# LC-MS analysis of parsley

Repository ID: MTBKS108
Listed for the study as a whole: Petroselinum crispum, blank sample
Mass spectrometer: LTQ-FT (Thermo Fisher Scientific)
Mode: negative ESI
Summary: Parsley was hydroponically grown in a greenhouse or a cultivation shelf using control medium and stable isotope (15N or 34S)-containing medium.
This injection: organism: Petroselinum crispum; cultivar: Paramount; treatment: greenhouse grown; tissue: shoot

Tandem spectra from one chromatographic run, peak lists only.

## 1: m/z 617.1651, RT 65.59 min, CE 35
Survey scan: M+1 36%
289.0504 [30] 409.2158 [999] 427.2030 [26] 453.2063 [261] 471.1351 [93] 573.2053 [670] 599.2487 [47]

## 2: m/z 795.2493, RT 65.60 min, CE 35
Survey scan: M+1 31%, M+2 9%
248.9609 [81] 464.4025 [89] 487.7180 [140] 506.2778 [90] 618.6655 [132] 619.4190 [71] 730.9222 [875] 751.2372 [999] 772.6699 [335] 777.2993 [187]

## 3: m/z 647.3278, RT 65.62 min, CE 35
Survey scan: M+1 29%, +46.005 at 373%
235.1453 [66] 249.2758 [52] 250.0955 [57] 253.0763 [51] 287.1383 [37] 305.1856 [50] 397.1237 [999] 398.1782 [884] 415.1669 [525] 416.1978 [394]

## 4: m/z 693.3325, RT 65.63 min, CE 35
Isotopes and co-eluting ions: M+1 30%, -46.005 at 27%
473.5506 [133] 563.2205 [171] 630.4385 [80] 631.1417 [901] 635.6736 [133] 648.4026 [370] 649.2139 [999] 651.3206 [465] 653.3761 [175] 677.1882 [139]

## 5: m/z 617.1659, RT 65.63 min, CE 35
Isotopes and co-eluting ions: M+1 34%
289.1880 [49] 409.1738 [999] 427.1411 [26] 453.2225 [243] 470.7557 [39] 471.3771 [72] 572.7206 [26] 573.3239 [589] 599.2735 [28]

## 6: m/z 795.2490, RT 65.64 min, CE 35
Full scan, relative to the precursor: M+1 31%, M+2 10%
379.3920 [72] 448.3666 [69] 563.2918 [82] 573.2554 [66] 587.1396 [88] 647.6500 [54] 727.3240 [58] 731.0424 [384] 748.5446 [72] 751.2762 [999]

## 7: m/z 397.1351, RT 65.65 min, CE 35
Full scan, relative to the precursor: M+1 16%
161.0957 [587] 235.0905 [999] 253.1321 [234] 277.1891 [657] 305.1385 [151] 323.1420 [273] 335.4110 [143] 353.3457 [494] 361.3976 [388] 379.2367 [463]

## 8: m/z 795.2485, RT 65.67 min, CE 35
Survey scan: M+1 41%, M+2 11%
550.2270 [140] 563.1883 [150] 571.7910 [119] 632.9724 [149] 655.0737 [112] 730.8883 [999] 748.4532 [256] 749.3808 [111] 751.3963 [703] 763.3906 [111]

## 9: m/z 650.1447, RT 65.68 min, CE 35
397.0357 [135] 398.3106 [220] 399.2579 [424] 417.1314 [140] 596.3192 [61] 604.2717 [209] 605.1834 [75] 606.2979 [999] 618.0047 [101] 631.4230 [80]

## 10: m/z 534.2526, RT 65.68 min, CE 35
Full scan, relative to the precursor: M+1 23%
456.3851 [999] 490.4138 [51] 500.2952 [431]

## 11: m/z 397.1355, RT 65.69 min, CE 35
125.1145 [186] 161.0417 [218] 235.1130 [999] 253.1360 [178] 305.0839 [160] 323.2327 [272] 351.1844 [186] 353.1628 [123] 361.2581 [255] 379.2243 [293]

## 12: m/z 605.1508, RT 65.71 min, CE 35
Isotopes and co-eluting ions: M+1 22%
269.0965 [999] 311.1385 [52] 443.2026 [39] 455.2856 [25] 473.1588 [290] 545.2635 [354] 563.1804 [723]
